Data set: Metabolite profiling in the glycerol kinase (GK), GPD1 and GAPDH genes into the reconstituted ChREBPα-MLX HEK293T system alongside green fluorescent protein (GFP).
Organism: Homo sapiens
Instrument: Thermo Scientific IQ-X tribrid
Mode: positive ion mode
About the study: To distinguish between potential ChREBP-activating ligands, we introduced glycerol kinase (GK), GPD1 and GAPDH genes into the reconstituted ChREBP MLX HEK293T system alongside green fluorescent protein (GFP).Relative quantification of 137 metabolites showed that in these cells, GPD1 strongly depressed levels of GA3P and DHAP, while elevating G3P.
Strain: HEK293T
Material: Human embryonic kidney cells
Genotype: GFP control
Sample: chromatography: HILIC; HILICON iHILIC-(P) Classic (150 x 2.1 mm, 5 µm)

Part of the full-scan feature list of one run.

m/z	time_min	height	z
905.826	9.37	1.9e5	-
906.100	9.37	1.6e5	-
145.097	9.37	7.4e4	-
105.113	9.37	3.9e4	-
337.172	9.40	5.3e5	1
319.114	9.40	1.7e5	-
481.107	9.40	7.2e4	-
790.003	9.40	6.6e4	-
996.407	9.40	6.0e4	-
781.012	9.40	5.2e4	-
802.981	9.40	4.5e4	-
654.187	9.43	2.8e5	1
97.991	9.43	2.4e5	-
327.597	9.43	2.3e5	2
195.977	9.43	9.2e4	-
750.071	9.43	6.6e4	-
545.954	9.45	3.1e5	1
309.166	9.45	1.7e5	-
82.014	9.45	1.2e5	-
654.970	9.45	6.7e4	1
291.156	9.45	4.2e4	-
547.000	9.47	5.1e5	1
586.978	9.47	3.1e5	1
627.950	9.47	2.6e5	1
139.018	9.47	1.9e5	-
567.929	9.47	1.7e5	1
592.969	9.47	1.3e5	1
589.010	9.47	1.1e5	1
124.041	9.47	1.1e5	-
141.051	9.47	1.1e5	-
551.955	9.47	1.0e5	1
633.996	9.47	7.7e4	1
127.000	9.47	7.0e4	-
165.051	9.47	6.7e4	-
127.003	9.47	5.8e4	-
132.492	9.47	5.3e4	-
547.983	9.47	5.1e4	-
649.973	9.47	5.1e4	-
115.218	9.47	4.8e4	-
132.495	9.47	4.3e4	-
148.036	9.47	4.1e4	-
172.061	9.50	2.4e5	-
105.104	9.50	1.7e5	-
100.024	9.50	5.9e4	-
192.051	9.50	5.3e4	-
203.007	9.50	4.3e4	-
360.141	9.50	3.6e4	-
395.088	9.52	4.8e5	1
834.064	9.52	9.1e4	-
269.077	9.55	9.9e4	-
263.088	9.55	8.5e4	-
104.100	9.55	7.5e4	-
715.966	9.55	7.2e4	-
304.026	9.55	5.8e4	-
812.094	9.55	5.6e4	-
305.078	9.55	3.7e4	-
130.050	9.57	6.1e5	-
247.094	9.57	3.8e5	1
428.038	9.57	2.9e5	1
327.081	9.57	2.8e5	-
287.088	9.57	2.1e5	1
250.051	9.57	1.6e5	-
323.091	9.57	1.2e5	-
104.104	9.57	1.2e5	-
292.010	9.57	1.1e5	-
158.045	9.57	8.0e4	-
273.999	9.57	6.6e4	-
264.054	9.57	6.0e4	-
241.082	9.57	4.6e4	-
90.091	9.60	3.2e5	-
340.082	9.60	9.6e4	-
744.084	9.63	4.6e5	1
262.051	9.63	1.8e5	-
337.053	9.63	5.5e4	-
334.036	9.63	4.9e4	-
335.109	9.63	4.2e4	-
226.155	9.63	3.7e4	-
228.089	9.65	1.0e5	-
248.077	9.65	9.2e4	-
296.499	9.65	6.2e4	3
187.000	9.65	4.6e4	-
234.088	9.65	3.6e4	-
134.045	9.68	2.5e5	-
348.071	9.68	2.5e5	1
291.083	9.68	2.5e5	-
645.132	9.68	1.3e5	1
174.887	9.68	7.9e4	-
288.067	9.68	6.2e4	-
329.039	9.68	5.5e4	-
202.997	9.68	5.1e4	-
404.026	9.70	6.0e5	1
444.033	9.70	5.0e5	1
590.091	9.70	2.5e5	1
306.077	9.70	1.4e5	-
158.913	9.70	5.8e4	-
352.093	9.70	5.4e4	-
441.982	9.70	4.6e4	-
258.111	9.73	4.5e5	1
194.085	9.73	2.9e5	1
112.051	9.73	1.2e5	-
259.093	9.76	4.2e5	1
101.071	9.76	6.3e4	-
320.110	9.76	5.2e4	-
262.140	9.78	5.2e4	-
315.060	9.78	4.5e4	-
89.071	9.78	4.2e4	-
290.147	9.81	1.8e5	-
266.056	9.81	6.7e4	-
250.082	9.81	5.0e4	-
408.144	9.81	3.7e4	-
100.112	9.84	3.0e5	1
156.077	9.84	2.1e5	1
301.044	9.84	1.8e5	-
309.166	9.84	1.1e5	-
234.077	9.84	7.3e4	-
285.070	9.84	7.1e4	-
706.371	9.86	5.9e5	-
618.201	9.86	5.3e5	-
617.825	9.86	5.1e5	2
823.598	9.86	3.5e5	2
823.932	9.86	2.5e5	-
823.430	9.86	2.5e5	3
617.700	9.86	2.2e5	1
706.657	9.86	1.7e5	-
635.142	9.86	1.4e5	-
287.028	9.86	1.4e5	-
988.115	9.86	1.1e5	-
399.146	9.86	1.0e5	-
823.264	9.86	9.8e4	1
242.628	9.86	9.2e4	-
618.577	9.86	8.9e4	-
242.631	9.86	8.5e4	-
987.914	9.86	7.5e4	-
231.062	9.86	7.1e4	-
988.516	9.86	6.4e4	-
355.020	9.86	6.3e4	-
988.716	9.86	4.8e4	-
271.054	9.86	4.7e4	-
307.084	9.89	6.9e5	2
705.942	9.89	5.2e5	1
250.051	9.89	3.3e5	1
706.514	9.89	3.1e5	-
651.116	9.89	2.2e5	1
705.798	9.89	2.0e5	1
618.451	9.89	1.6e5	-
988.315	9.89	1.1e5	-
198.209	9.89	9.2e4	-
140.082	9.89	6.0e4	-
421.175	9.89	4.6e4	-
153.289	9.89	3.7e4	-
144.048	9.91	3.8e5	1
258.151	9.91	1.2e5	2
139.098	9.91	9.1e4	-
163.098	9.91	8.9e4	-
204.123	9.91	4.9e4	-
300.672	9.91	3.5e4	-
948.462	9.94	5.5e4	2
286.033	9.94	4.3e4	-
277.095	9.94	3.6e4	-
746.100	9.96	4.4e5	1
394.129	9.96	1.4e5	1
248.077	9.96	9.1e4	-
82.014	9.96	3.9e4	-
265.099	9.96	3.7e4	-
768.070	9.96	3.6e4	-
230.991	9.99	6.3e5	1
274.041	9.99	5.9e5	1
123.041	9.99	4.9e5	1
407.032	9.99	4.1e5	1
279.687	9.99	3.6e5	2
215.017	9.99	2.6e5	-
297.057	9.99	1.3e5	1
226.181	9.99	9.5e4	1
272.008	9.99	9.4e4	-
141.051	9.99	8.0e4	-
100.024	9.99	6.4e4	-
293.987	9.99	6.4e4	-
444.988	9.99	6.3e4	-
312.981	9.99	4.6e4	-
165.051	9.99	4.2e4	-
278.013	9.99	4.1e4	-
210.061	9.99	3.9e4	-
380.113	10.01	5.5e5	1
260.186	10.01	1.0e5	-
467.998	10.01	6.7e4	-
489.967	10.01	4.5e4	-
257.150	10.01	3.8e4	-
338.031	10.01	3.6e4	-
258.111	10.04	5.4e5	-
162.113	10.04	4.2e5	-
259.022	10.04	1.5e5	-
146.118	10.04	9.5e4	-
277.033	10.04	5.4e4	-
349.204	10.04	4.6e4	2
252.973	10.04	4.4e4	-
268.946	10.04	3.7e4	-
161.129	10.07	8.6e4	-
166.073	10.07	5.4e4	-
279.160	10.07	4.2e4	-
775.213	10.07	3.8e4	-
